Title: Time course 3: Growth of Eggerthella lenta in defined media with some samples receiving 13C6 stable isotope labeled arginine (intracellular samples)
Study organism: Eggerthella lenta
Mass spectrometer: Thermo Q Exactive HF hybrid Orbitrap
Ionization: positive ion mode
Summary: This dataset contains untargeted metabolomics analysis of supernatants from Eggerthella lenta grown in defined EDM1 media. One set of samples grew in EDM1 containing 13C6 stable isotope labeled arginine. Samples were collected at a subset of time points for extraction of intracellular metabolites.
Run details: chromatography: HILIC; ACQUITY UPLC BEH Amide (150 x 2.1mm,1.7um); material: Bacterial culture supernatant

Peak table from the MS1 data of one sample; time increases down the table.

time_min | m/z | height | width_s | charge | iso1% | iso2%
1.25 | 338.8921 | 5.2e5 | 2 | - | - | -
1.25 | 466.8120 | 5.1e5 | 2 | - | - | -
1.25 | 359.9130 | 4.0e5 | 2 | - | - | -
1.25 | 318.8864 | 1.9e5 | 3 | - | - | -
1.25 | 197.0013 | 1.3e5 | 21 | - | - | -
1.25 | 273.2536 | 9.2e4 | 13 | - | - | -
1.25 | 90.5071 | 7.5e4 | 6 | - | - | -
1.26 | 214.9786 | 1.8e5 | 5 | - | - | -
1.26 | 156.1021 | 5.5e4 | 4 | - | - | -
1.27 | 130.0653 | 7.7e5 | 2 | - | - | -
1.27 | 375.9207 | 4.6e5 | 2 | - | - | -
1.27 | 310.0478 | 4.3e5 | 2 | - | - | -
1.28 | 221.2016 | 7.5e5 | 16 | 1 | 19 | -
1.28 | 238.2277 | 5.8e5 | 23 | - | - | -
1.28 | 212.2121 | 4.6e5 | 19 | - | - | -
1.28 | 521.8511 | 1.9e5 | 2 | - | - | -
1.28 | 264.2439 | 1.5e5 | 14 | - | - | -
1.29 | 126.1279 | 2.8e5 | 16 | - | - | -
1.29 | 196.1591 | 2.2e5 | 24 | - | - | -
1.29 | 181.1701 | 1.8e5 | 17 | - | - | -
1.29 | 213.1970 | 1.8e5 | 21 | - | - | -
1.29 | 266.2592 | 1.8e5 | 15 | - | - | -
1.29 | 272.2223 | 1.4e5 | 2 | - | - | -
1.29 | 219.1853 | 1.1e5 | 19 | - | - | -
1.29 | 198.1958 | 1.1e5 | 6 | - | - | -
1.29 | 265.2274 | 7.4e4 | 16 | - | - | -
1.29 | 159.0267 | 6.9e4 | 13 | - | - | -
1.29 | 114.9352 | 6.5e4 | 10 | - | - | -
1.29 | 254.2118 | 6.2e4 | 3 | - | - | -
1.29 | 307.2859 | 6.0e4 | 8 | - | - | -
1.29 | 187.0168 | 6.0e4 | 37 | - | - | -
1.30 | 236.2125 | 1.2e5 | 15 | - | - | -
1.30 | 141.9879 | 9.7e4 | 4 | - | - | -
1.30 | 313.1441 | 9.3e4 | 16 | - | - | -
1.30 | 115.0948 | 8.8e4 | 9 | - | - | -
1.30 | 318.2907 | 7.2e4 | 7 | - | - | -
1.31 | 97.9726 | 1.0e5 | 3 | - | - | -
1.31 | 309.8954 | 8.5e4 | 30 | - | - | -
1.31 | 237.1960 | 7.9e4 | 28 | - | - | -
1.31 | 142.1421 | 7.4e4 | 14 | - | - | -
1.31 | 90.0915 | 6.4e4 | 6 | - | - | -
1.31 | 229.1919 | 6.1e4 | 8 | - | - | -
1.32 | 215.0352 | 5.4e4 | 3 | - | - | -
1.32 | 82.2277 | 5.1e4 | 18 | - | - | -
1.32 | 124.1122 | 7.2e5 | 23 | 1 | 9 | -
1.32 | 168.1579 | 5.0e5 | 36 | - | - | -
1.32 | 538.7233 | 2.8e5 | 15 | 1 | 19 | -
1.32 | 196.1798 | 2.4e5 | 13 | - | - | -
1.32 | 183.9844 | 2.3e5 | 6 | - | - | -
1.32 | 141.9275 | 1.5e5 | 13 | - | - | -
1.32 | 186.1684 | 1.3e5 | 23 | - | - | -
1.32 | 220.1703 | 8.6e4 | 46 | - | - | -
1.32 | 249.2325 | 7.0e4 | 8 | - | - | -
1.32 | 536.7277 | 6.9e4 | 12 | - | - | -
1.33 | 141.9535 | 3.2e5 | 4 | - | - | -
1.33 | 182.9776 | 2.6e5 | 12 | - | - | -
1.33 | 184.9894 | 1.8e5 | 9 | - | - | -
1.33 | 170.1736 | 1.2e5 | 13 | - | - | -
1.33 | 177.9991 | 1.2e5 | 13 | - | - | -
1.33 | 214.1226 | 1.1e5 | 5 | - | - | -
1.33 | 99.0137 | 1.1e5 | 5 | - | - | -
1.33 | 239.2314 | 8.1e4 | 13 | - | - | -
1.33 | 214.2041 | 7.4e4 | 4 | - | - | -
1.33 | 276.8971 | 7.1e4 | 3 | - | - | -
1.33 | 213.9746 | 6.4e4 | 15 | - | - | -
1.33 | 104.9591 | 6.2e4 | 18 | - | - | -
1.33 | 281.2698 | 6.0e4 | 5 | - | - | -
1.33 | 292.2751 | 5.7e4 | 5 | - | - | -
1.34 | 339.1369 | 3.4e5 | 2 | - | - | -
1.34 | 166.0322 | 2.3e5 | 5 | - | - | -
1.34 | 195.9936 | 1.6e5 | 28 | - | - | -
1.34 | 407.8244 | 1.5e5 | 4 | - | - | -
1.34 | 208.1699 | 1.2e5 | 4 | - | - | -
1.34 | 141.9909 | 1.2e5 | 5 | - | - | -
1.34 | 180.1747 | 1.1e5 | 11 | - | - | -
1.34 | 214.0520 | 9.6e4 | 7 | - | - | -
1.34 | 314.8499 | 8.6e4 | 10 | - | - | -
1.34 | 136.0758 | 7.7e4 | 11 | - | - | -
1.34 | 394.7934 | 7.3e4 | 8 | - | - | -
1.34 | 127.1230 | 6.1e4 | 18 | - | - | -
1.34 | 247.8644 | 4.8e4 | 3 | - | - | -
1.35 | 214.0672 | 3.2e5 | 13 | - | - | -
1.35 | 214.1499 | 3.0e5 | 10 | - | - | -
1.35 | 144.9759 | 1.8e5 | 7 | - | - | -
1.35 | 196.1551 | 1.3e5 | 19 | - | - | -
1.35 | 356.0441 | 8.2e4 | 4 | - | - | -
1.35 | 302.9162 | 7.9e4 | 7 | - | - | -
1.35 | 293.8824 | 6.7e4 | 7 | - | - | -
1.35 | 190.1230 | 6.7e4 | 28 | - | - | -
1.35 | 99.0554 | 5.9e4 | 4 | - | - | -
1.35 | 144.9923 | 5.8e4 | 10 | - | - | -
1.37 | 141.9667 | 2.7e5 | 4 | - | - | -
1.37 | 214.0637 | 1.0e5 | 11 | - | - | -
1.37 | 213.0774 | 5.8e4 | 7 | - | - | -
1.38 | 275.2330 | 2.8e5 | 2 | - | - | -
1.38 | 302.2692 | 1.4e5 | 12 | - | - | -
1.38 | 197.1673 | 8.9e4 | 25 | - | - | -
1.38 | 390.7976 | 8.2e4 | 11 | - | - | -
1.38 | 114.1108 | 6.9e4 | 29 | - | - | -
1.38 | 141.9711 | 6.5e4 | 8 | - | - | -
1.39 | 198.1768 | 2.6e5 | 5 | - | - | -
1.39 | 211.1804 | 2.1e5 | 32 | - | - | -
1.39 | 215.1051 | 1.3e5 | 7 | - | - | -
1.39 | 183.0320 | 1.2e5 | 10 | - | - | -
1.39 | 198.1961 | 1.0e5 | 4 | - | - | -
1.39 | 161.9735 | 6.3e4 | 25 | - | - | -
1.39 | 209.1839 | 5.8e4 | 5 | - | - | -
1.39 | 182.0220 | 5.5e4 | 5 | - | - | -
1.39 | 254.2233 | 5.5e4 | 13 | - | - | -
1.39 | 404.8166 | 5.1e4 | 5 | - | - | -
1.39 | 537.7266 | 4.9e4 | 5 | - | - | -
1.39 | 179.1624 | 4.8e4 | 6 | - | - | -
1.40 | 211.1997 | 3.2e5 | 38 | - | - | -
1.40 | 174.1279 | 9.4e4 | 30 | - | - | -
1.40 | 141.9995 | 6.5e4 | 36 | - | - | -
1.40 | 167.0896 | 6.5e4 | 21 | - | - | -
1.40 | 177.9799 | 6.0e4 | 8 | - | - | -
1.40 | 187.1518 | 5.1e4 | 3 | - | - | -
1.40 | 214.1441 | 3.0e5 | 11 | - | - | -
1.40 | 98.0137 | 6.1e4 | 14 | - | - | -
1.40 | 218.0911 | 4.7e4 | 7 | - | - | -
1.41 | 99.0999 | 1.4e5 | 38 | - | - | -
1.41 | 113.0710 | 1.2e5 | 9 | - | - | -
1.41 | 140.9667 | 1.0e5 | 6 | - | - | -
1.41 | 90.5070 | 5.1e4 | 4 | - | - | -
1.41 | 214.2008 | 4.6e4 | 4 | - | - | -
1.42 | 408.7878 | 1.7e5 | 26 | - | - | -
1.42 | 182.9410 | 1.0e5 | 5 | - | - | -
1.42 | 109.0225 | 1.0e5 | 8 | - | - | -
1.42 | 214.1232 | 9.4e4 | 4 | - | - | -
1.42 | 99.9481 | 7.0e4 | 10 | - | - | -
1.42 | 112.0951 | 5.2e4 | 6 | - | - | -
1.43 | 73.0649 | 4.9e4 | 5 | - | - | -
1.44 | 198.1492 | 6.9e5 | 3 | - | - | -
1.44 | 216.1597 | 6.1e5 | 3 | - | - | -
1.44 | 261.2177 | 2.3e5 | 2 | - | - | -
1.44 | 434.9577 | 1.8e5 | 2 | - | - | -
1.44 | 170.1543 | 8.7e4 | 17 | - | - | -
1.44 | 150.0585 | 8.0e4 | 31 | - | - | -
1.44 | 158.0966 | 7.4e4 | 52 | - | - | -
1.44 | 258.8860 | 7.1e4 | 21 | - | - | -
1.44 | 91.0544 | 5.7e4 | 25 | - | - | -
1.44 | 137.9986 | 5.6e4 | 7 | - | - | -
1.44 | 199.0010 | 4.9e4 | 4 | - | - | -
1.44 | 117.0741 | 4.8e4 | 7 | - | - | -
1.45 | 289.0273 | 5.1e5 | 3 | - | - | -
1.45 | 393.9310 | 3.0e5 | 3 | - | - | -
1.45 | 116.0819 | 1.1e5 | 4 | - | - | -
1.45 | 217.0979 | 7.6e4 | 7 | - | - | -
1.45 | 214.1259 | 7.3e4 | 4 | - | - | -
1.46 | 214.0567 | 7.3e4 | 7 | - | - | -
1.46 | 214.1308 | 5.6e4 | 4 | - | - | -
1.47 | 96.0445 | 3.8e5 | 9 | - | - | -
1.47 | 183.0303 | 1.2e5 | 11 | - | - | -
1.47 | 94.0653 | 7.7e4 | 13 | - | - | -
1.47 | 277.8603 | 5.1e4 | 6 | - | - | -
1.47 | 139.9923 | 4.6e4 | 5 | - | - | -
1.48 | 141.9525 | 3.4e5 | 13 | - | - | -
1.48 | 304.8919 | 1.4e5 | 19 | - | - | -
1.48 | 153.1388 | 9.8e4 | 31 | - | - | -
1.48 | 99.0554 | 5.9e4 | 4 | - | - | -
1.48 | 125.0904 | 5.2e4 | 6 | - | - | -
1.48 | 223.0543 | 4.9e4 | 2 | - | - | -
1.48 | 449.8144 | 1.1e5 | 26 | - | - | -
1.48 | 209.9459 | 7.8e4 | 21 | - | - | -
1.48 | 293.8828 | 5.1e4 | 4 | - | - | -
1.48 | 137.9645 | 4.7e4 | 4 | - | - | -
1.48 | 145.0974 | 4.7e4 | 6 | - | - | -
1.48 | 208.1698 | 4.7e4 | 6 | - | - | -
1.49 | 198.1769 | 2.4e5 | 7 | - | - | -
1.49 | 140.9667 | 7.3e4 | 4 | - | - | -
1.49 | 239.1496 | 6.5e4 | 2 | - | - | -
1.49 | 128.9631 | 5.1e4 | 4 | - | - | -
1.49 | 111.0554 | 4.9e4 | 13 | - | - | -
1.50 | 184.1336 | 3.2e5 | 2 | - | - | -
1.50 | 202.1436 | 1.8e5 | 2 | - | - | -
1.50 | 272.2950 | 9.1e4 | 28 | - | - | -
1.50 | 145.0143 | 5.6e4 | 52 | - | - | -
1.51 | 217.0978 | 8.1e4 | 4 | - | - | -
1.51 | 239.2316 | 6.2e4 | 18 | - | - | -
1.52 | 153.1024 | 5.9e4 | 10 | - | - | -
1.53 | 183.9847 | 1.6e5 | 3 | - | - | -
1.53 | 183.0015 | 6.3e4 | 5 | - | - | -
1.53 | 93.0739 | 6.3e4 | 10 | - | - | -
1.54 | 60.0446 | 5.2e5 | 67 | - | - | -
1.54 | 140.9666 | 7.8e4 | 2 | - | - | -
1.54 | 228.0082 | 7.7e4 | 36 | - | - | -
1.54 | 229.1919 | 6.4e4 | 6 | - | - | -
1.55 | 200.9724 | 1.6e5 | 63 | - | - | -
1.55 | 97.0397 | 1.5e5 | 6 | - | - | -
1.55 | 214.0591 | 1.0e5 | 6 | - | - | -
1.55 | 198.1958 | 9.3e4 | 5 | - | - | -
1.55 | 90.5071 | 6.3e4 | 10 | - | - | -
1.55 | 112.0951 | 5.5e4 | 6 | - | - | -
1.55 | 90.0915 | 5.4e4 | 5 | - | - | -
1.56 | 84.0445 | 2.3e5 | 7 | - | - | -
1.56 | 130.0500 | 5.4e4 | 8 | - | - | -
1.56 | 214.1505 | 2.4e5 | 4 | - | - | -
1.56 | 214.1157 | 1.8e5 | 22 | - | - | -
1.56 | 215.1050 | 1.3e5 | 6 | - | - | -
1.56 | 217.0978 | 7.0e4 | 9 | - | - | -
1.56 | 159.0267 | 5.5e4 | 5 | - | - | -
1.56 | 137.9985 | 5.3e4 | 11 | - | - | -
1.56 | 215.0348 | 4.7e4 | 4 | - | - | -
1.57 | 200.1917 | 1.1e5 | 64 | - | - | -
1.57 | 290.8874 | 4.5e4 | 4 | - | - | -
1.58 | 196.1529 | 6.2e4 | 5 | - | - | -
1.58 | 223.0543 | 6.0e4 | 6 | - | - | -
1.60 | 144.9882 | 1.6e5 | 35 | - | - | -
1.61 | 188.1285 | 6.1e5 | 3 | - | - | -
1.61 | 198.1769 | 2.8e5 | 11 | - | - | -
1.61 | 233.1865 | 2.7e5 | 3 | - | - | -
1.61 | 182.9777 | 2.4e5 | 16 | - | - | -
1.61 | 184.9894 | 1.7e5 | 20 | - | - | -
1.61 | 283.0744 | 8.5e4 | 3 | - | - | -
1.61 | 136.1123 | 7.4e4 | 4 | - | - | -
1.61 | 105.0699 | 5.8e4 | 6 | - | - | -
1.61 | 144.9944 | 5.0e4 | 6 | - | - | -
1.61 | 183.0030 | 4.8e4 | 3 | - | - | -
1.61 | 114.9352 | 4.8e4 | 7 | - | - | -
1.62 | 141.9523 | 3.2e5 | 17 | - | - | -
1.62 | 182.9760 | 3.0e5 | 22 | - | - | -
1.62 | 196.1593 | 2.3e5 | 6 | - | - | -
1.62 | 206.0665 | 1.1e5 | 9 | - | - | -
1.62 | 99.0137 | 6.9e4 | 2 | - | - | -
1.62 | 152.1072 | 6.7e4 | 3 | - | - | -
1.62 | 221.9938 | 6.1e4 | 47 | - | - | -
1.63 | 128.9509 | 3.8e5 | 44 | - | - | -
1.63 | 142.0039 | 1.9e5 | 23 | - | - | -
1.63 | 96.9610 | 1.9e5 | 62 | - | - | -
1.63 | 214.0638 | 1.3e5 | 31 | - | - | -
1.63 | 313.1439 | 7.4e4 | 50 | - | - | -
1.63 | 290.2591 | 6.3e4 | 2 | - | - | -
1.63 | 127.1231 | 5.2e4 | 18 | - | - | -
1.63 | 208.1699 | 6.9e4 | 8 | - | - | -
1.63 | 314.0145 | 6.8e4 | 22 | - | - | -
1.64 | 214.1192 | 9.7e4 | 7 | - | - | -
1.64 | 108.5176 | 6.9e4 | 33 | - | - | -
1.64 | 119.9753 | 5.6e4 | 7 | - | - | -
1.65 | 107.0704 | 1.8e5 | 9 | - | - | -
1.65 | 240.1811 | 1.5e5 | 4 | - | - | -
1.65 | 215.1052 | 1.2e5 | 4 | - | - | -
1.65 | 197.1681 | 1.1e5 | 15 | - | - | -
1.65 | 205.9984 | 8.1e4 | 3 | - | - | -
1.65 | 155.1545 | 7.1e4 | 23 | - | - | -
1.65 | 177.9800 | 4.9e4 | 9 | - | - | -
1.66 | 347.9465 | 3.8e5 | 4 | - | - | -
1.66 | 214.0353 | 3.0e5 | 5 | - | - | -
1.66 | 373.9624 | 2.7e5 | 10 | - | - | -
1.66 | 306.9199 | 2.3e5 | 4 | - | - | -
1.66 | 205.0001 | 1.5e5 | 4 | - | - | -
1.66 | 202.0165 | 1.5e5 | 4 | - | - | -
1.66 | 214.0603 | 1.4e5 | 7 | - | - | -
1.66 | 110.0602 | 1.1e5 | 11 | - | - | -
1.66 | 160.9897 | 1.1e5 | 4 | - | - | -
1.66 | 452.8504 | 1.1e5 | 4 | - | - | -
1.66 | 284.1877 | 1.1e5 | 4 | - | - | -
1.66 | 210.9914 | 8.6e4 | 5 | - | - | -
1.66 | 140.9668 | 8.3e4 | 13 | - | - | -
1.66 | 552.7756 | 7.8e4 | 4 | - | - | -
1.66 | 133.9270 | 6.5e4 | 32 | - | - | -
1.66 | 324.9310 | 6.0e4 | 4 | - | - | -
1.66 | 156.1497 | 6.0e4 | 10 | - | - | -
1.66 | 179.0003 | 5.9e4 | 4 | - | - | -
1.66 | 117.0740 | 5.5e4 | 3 | - | - | -
1.66 | 356.0442 | 5.1e4 | 15 | - | - | -
1.66 | 182.1538 | 4.9e4 | 5 | - | - | -
1.67 | 214.0315 | 3.9e5 | 16 | - | - | -
1.67 | 89.0598 | 2.3e5 | 6 | - | - | -
1.67 | 99.0135 | 7.9e4 | 6 | - | - | -
1.67 | 349.9473 | 6.7e4 | 3 | - | - | -
1.67 | 136.0217 | 5.9e4 | 10 | - | - | -
1.68 | 214.1305 | 6.2e4 | 14 | - | - | -
1.68 | 73.0649 | 5.4e4 | 15 | - | - | -
1.69 | 168.1233 | 4.5e5 | 5 | - | - | -
1.69 | 196.1552 | 4.3e5 | 5 | - | - | -
1.69 | 478.8658 | 5.4e4 | 8 | - | - | -
1.70 | 133.0861 | 6.8e4 | 5 | - | - | -
1.71 | 332.3161 | 1.8e5 | 28 | - | - | -
1.71 | 131.0816 | 8.6e4 | 4 | - | - | -
1.71 | 74.0989 | 3.3e5 | 13 | - | - | -
1.71 | 239.1494 | 2.8e5 | 9 | - | - | -
1.71 | 256.1759 | 1.9e5 | 9 | - | - | -
1.71 | 213.2126 | 1.6e5 | 4 | - | - | -
1.71 | 214.0501 | 7.6e4 | 13 | - | - | -
1.71 | 187.9814 | 7.0e4 | 4 | - | - | -
1.71 | 183.0010 | 6.7e4 | 7 | - | - | -
1.71 | 183.1689 | 4.9e4 | 3 | - | - | -
1.71 | 170.1542 | 4.5e4 | 9 | - | - | -
1.72 | 123.0554 | 7.4e5 | 4 | 1 | 6 | -
1.72 | 141.9695 | 9.4e4 | 11 | - | - | -
1.72 | 331.9164 | 8.1e4 | 22 | - | - | -
1.72 | 214.1803 | 5.2e4 | 11 | - | - | -
1.72 | 114.1108 | 5.2e4 | 5 | - | - | -
1.73 | 286.2741 | 6.1e4 | 4 | - | - | -
1.73 | 214.1259 | 6.0e4 | 5 | - | - | -
1.73 | 105.0700 | 5.2e4 | 5 | - | - | -
1.73 | 404.8164 | 4.5e4 | 5 | - | - | -
1.74 | 158.1654 | 2.6e5 | 32 | - | - | -
1.74 | 182.9411 | 7.7e4 | 10 | - | - | -
1.74 | 178.9906 | 5.3e4 | 8 | - | - | -
1.74 | 114.9353 | 5.3e4 | 6 | - | - | -
1.76 | 156.1021 | 3.9e5 | 4 | - | - | -
1.76 | 174.1128 | 2.1e5 | 3 | - | - | -
1.76 | 128.1072 | 1.4e5 | 4 | - | - | -
1.76 | 209.1839 | 6.5e4 | 51 | - | - | -
1.76 | 110.0966 | 6.1e4 | 2 | - | - | -
1.76 | 201.1595 | 5.9e4 | 11 | - | - | -
1.77 | 139.0504 | 5.5e5 | 4 | - | - | -
1.77 | 300.2020 | 4.1e5 | 4 | - | - | -
1.77 | 121.0398 | 3.5e5 | 4 | - | - | -
1.77 | 196.1614 | 1.8e5 | 8 | - | - | -
1.77 | 144.9889 | 1.4e5 | 34 | - | - | -
1.77 | 146.0602 | 1.4e5 | 7 | - | - | -
1.77 | 354.9323 | 1.4e5 | 41 | - | - | -
1.77 | 224.9883 | 1.2e5 | 26 | - | - | -
1.77 | 219.1707 | 9.3e4 | 3 | - | - | -
1.77 | 183.0302 | 9.3e4 | 10 | - | - | -
1.77 | 283.1754 | 8.3e4 | 4 | - | - | -
1.77 | 78.0423 | 6.9e4 | 11 | - | - | -
1.77 | 219.0484 | 5.0e4 | 4 | - | - | -
1.77 | 167.0896 | 4.8e4 | 11 | - | - | -
1.77 | 432.2382 | 4.6e4 | 4 | - | - | -
1.77 | 256.3005 | 1.0e5 | 2 | - | - | -
1.77 | 183.0324 | 7.1e4 | 4 | - | - | -
1.77 | 119.9753 | 4.6e4 | 11 | - | - | -
1.78 | 214.1488 | 3.1e5 | 5 | - | - | -
1.78 | 144.9757 | 1.5e5 | 20 | - | - | -
1.78 | 87.0999 | 7.5e4 | 10 | - | - | -
1.78 | 187.1439 | 5.2e4 | 2 | - | - | -
1.79 | 92.0370 | 5.1e5 | 22 | - | - | -
1.79 | 198.1767 | 2.7e5 | 2 | - | - | -
1.79 | 494.8120 | 6.0e4 | 17 | - | - | -
1.79 | 184.1527 | 5.4e4 | 22 | - | - | -
1.79 | 245.2667 | 4.9e4 | 17 | - | - | -
1.81 | 136.0217 | 6.1e4 | 13 | - | - | -
1.81 | 77.9989 | 5.7e4 | 3 | - | - | -
1.82 | 214.1457 | 2.9e5 | 7 | - | - | -
1.82 | 344.2282 | 2.0e5 | 12 | - | - | -
1.82 | 125.0905 | 5.6e4 | 16 | - | - | -
1.85 | 250.9853 | 3.4e5 | 4 | - | - | -
1.85 | 214.0339 | 2.9e5 | 2 | - | - | -
1.85 | 238.0895 | 2.6e5 | 6 | 1 | 15 | -
1.85 | 141.9526 | 2.6e5 | 20 | - | - | -
1.85 | 350.9100 | 2.3e5 | 4 | - | - | -
1.85 | 246.0063 | 2.1e5 | 4 | - | - | -
1.85 | 71.0493 | 1.9e5 | 6 | - | - | -
1.85 | 197.1679 | 9.8e4 | 15 | - | - | -
1.85 | 450.8348 | 7.2e4 | 3 | - | - | -
1.85 | 140.9667 | 6.9e4 | 8 | - | - | -
1.85 | 254.2235 | 4.6e4 | 9 | - | - | -
1.85 | 141.9689 | 1.4e5 | 2 | - | - | -
1.85 | 99.0138 | 1.1e5 | 10 | - | - | -
1.85 | 174.9534 | 1.1e5 | 50 | - | - | -
1.85 | 214.0538 | 5.6e4 | 4 | - | - | -
1.85 | 206.0668 | 5.0e4 | 17 | - | - | -
1.85 | 141.1025 | 4.9e4 | 10 | - | - | -
1.86 | 215.1051 | 9.0e4 | 4 | - | - | -
1.87 | 122.0966 | 7.6e5 | 3 | 1 | 9 | -
1.87 | 198.1769 | 2.7e5 | 4 | - | - | -
1.87 | 214.0298 | 2.6e5 | 9 | - | - | -
1.87 | 194.1181 | 5.5e4 | 13 | - | - | -
1.87 | 198.1599 | 5.1e4 | 8 | - | - | -
1.88 | 388.2545 | 1.4e5 | 4 | - | - | -
1.88 | 262.0167 | 1.1e5 | 8 | - | - | -
1.88 | 144.9752 | 1.1e5 | 9 | - | - | -
1.88 | 464.7234 | 7.8e4 | 21 | - | - | -
1.88 | 234.1153 | 6.6e4 | 69 | - | - | -
1.88 | 184.5399 | 5.8e4 | 19 | - | - | -
1.89 | 217.0979 | 6.3e4 | 17 | - | - | -
1.89 | 104.9591 | 4.9e4 | 6 | - | - | -
1.89 | 142.1422 | 4.6e4 | 5 | - | - | -
1.90 | 204.1494 | 7.7e4 | 50 | - | - | -
1.91 | 99.0135 | 6.5e4 | 3 | - | - | -
1.92 | 110.5219 | 6.2e4 | 19 | - | - | -
1.93 | 432.2806 | 1.2e5 | 6 | - | - | -
1.93 | 255.0978 | 9.8e4 | 7 | - | - | -
1.93 | 172.1529 | 7.7e4 | 27 | - | - | -
1.93 | 180.1018 | 6.8e4 | 4 | - | - | -
1.93 | 209.9459 | 6.2e4 | 8 | - | - | -
1.94 | 214.1493 | 2.8e5 | 11 | - | - | -
1.94 | 407.9468 | 9.7e4 | 10 | - | - | -
1.94 | 141.9907 | 8.9e4 | 9 | - | - | -
1.94 | 108.5176 | 8.9e4 | 4 | - | - | -
1.94 | 190.1230 | 5.0e4 | 8 | - | - | -
1.94 | 114.9352 | 4.7e4 | 7 | - | - | -
1.94 | 87.0918 | 8.0e5 | 8 | - | - | -
1.94 | 75.0554 | 4.3e5 | 4 | - | - | -
1.94 | 246.1523 | 3.4e5 | 8 | - | - | -
1.94 | 198.1768 | 2.6e5 | 6 | - | - | -
1.94 | 196.2208 | 7.9e4 | 17 | - | - | -
1.94 | 183.0323 | 7.1e4 | 6 | - | - | -
1.94 | 99.0918 | 6.1e4 | 18 | - | - | -
1.94 | 156.1498 | 5.8e4 | 33 | - | - | -
1.94 | 80.0496 | 5.6e4 | 6 | - | - | -
1.94 | 227.1754 | 5.3e4 | 9 | - | - | -
1.94 | 208.1699 | 5.2e4 | 9 | - | - | -
1.94 | 194.1594 | 5.1e4 | 4 | - | - | -
1.94 | 154.1340 | 5.1e4 | 13 | - | - | -
1.94 | 187.0169 | 4.6e4 | 7 | - | - | -
